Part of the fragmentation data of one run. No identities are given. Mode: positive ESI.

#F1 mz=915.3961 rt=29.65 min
strong (>30%): 86.097 127.047 142.057 163.086 178.144 184.032 360.900 525.268 526.290 542.627 565.384 593.550 596.962 614.393 664.556 732.535 751.558 771.748 788.552 795.385 830.658 869.528

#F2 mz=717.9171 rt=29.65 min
strong (>30%): 184.093
medium (5-30%): 146.978 386.695 428.803 443.794 471.009 485.737 512.988 523.790 576.655 580.896 593.869
weak (<5%): 124.988 184.847 400.654 402.651 469.842 495.787 516.700 565.812 607.928 608.362

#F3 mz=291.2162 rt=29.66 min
strong (>30%): 57.022 85.059 95.040 104.972 109.080 120.990 123.067 135.141 137.163 159.075 273.320
medium (5-30%): 58.947 69.010 80.971 97.129 106.994 133.138 151.000 196.947 199.123 221.106 249.125

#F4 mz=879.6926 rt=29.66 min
strong (>30%): 184.031
medium (5-30%): 86.017 185.045 186.002
weak (<5%): 104.076 124.963 594.265

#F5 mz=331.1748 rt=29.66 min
strong (>30%): 99.076
medium (5-30%): 54.958 57.008 68.989 71.036 72.924 81.023 84.977 92.011 95.010 107.976 111.051 135.100 149.109 159.061 177.085 201.025 202.802 224.023 229.075 285.026
weak (<5%): 226.210

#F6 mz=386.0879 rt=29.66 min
strong (>30%): 221.066 222.109 225.075 225.964 239.096 240.095 357.698
medium (5-30%): 73.051 74.039 91.055 92.004 148.983 150.015 166.969 167.973 227.046 227.993 296.088 299.011 299.894 300.282 314.052

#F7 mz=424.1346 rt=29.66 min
strong (>30%): 99.112
medium (5-30%): 56.988 71.018 89.125 123.076 143.098 238.181 239.162 330.915 352.347 353.145 353.901 368.279
weak (<5%): 60.067 115.152 134.901 202.132 266.327 300.028 351.946 354.944 367.371

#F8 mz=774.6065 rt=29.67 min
strong (>30%): 183.933 184.977
medium (5-30%): 314.329
weak (<5%): 756.732

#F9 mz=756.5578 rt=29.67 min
strong (>30%): 184.114
medium (5-30%): 185.037 186.045 570.567
weak (<5%): 86.029 104.080 125.021 572.587

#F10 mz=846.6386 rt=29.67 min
strong (>30%): 184.083
medium (5-30%): 86.038 146.945 641.723 663.653 666.745 787.470 787.835
weak (<5%): 85.114 125.030 149.106 221.262 239.046 259.181 281.013 282.117 284.345 286.214 361.978 648.523 786.515 802.534

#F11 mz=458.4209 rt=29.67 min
strong (>30%): 126.976 181.075 308.349
medium (5-30%): 57.052 70.994 88.073 89.057 109.028 135.054 153.105 179.052 185.110 194.014 199.139 203.137 306.245 311.140 315.181 319.737 352.325 387.202 402.262

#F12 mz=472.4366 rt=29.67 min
strong (>30%): 102.124 231.151 356.781
medium (5-30%): 56.928 74.001 85.034 109.051 110.966 126.998 132.859 148.976 152.906 181.070 213.102 323.107 358.265 361.092 374.105 394.234 410.194 419.200 454.322

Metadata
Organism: Homo sapiens
Acquired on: Orbitrap Eclipse
Study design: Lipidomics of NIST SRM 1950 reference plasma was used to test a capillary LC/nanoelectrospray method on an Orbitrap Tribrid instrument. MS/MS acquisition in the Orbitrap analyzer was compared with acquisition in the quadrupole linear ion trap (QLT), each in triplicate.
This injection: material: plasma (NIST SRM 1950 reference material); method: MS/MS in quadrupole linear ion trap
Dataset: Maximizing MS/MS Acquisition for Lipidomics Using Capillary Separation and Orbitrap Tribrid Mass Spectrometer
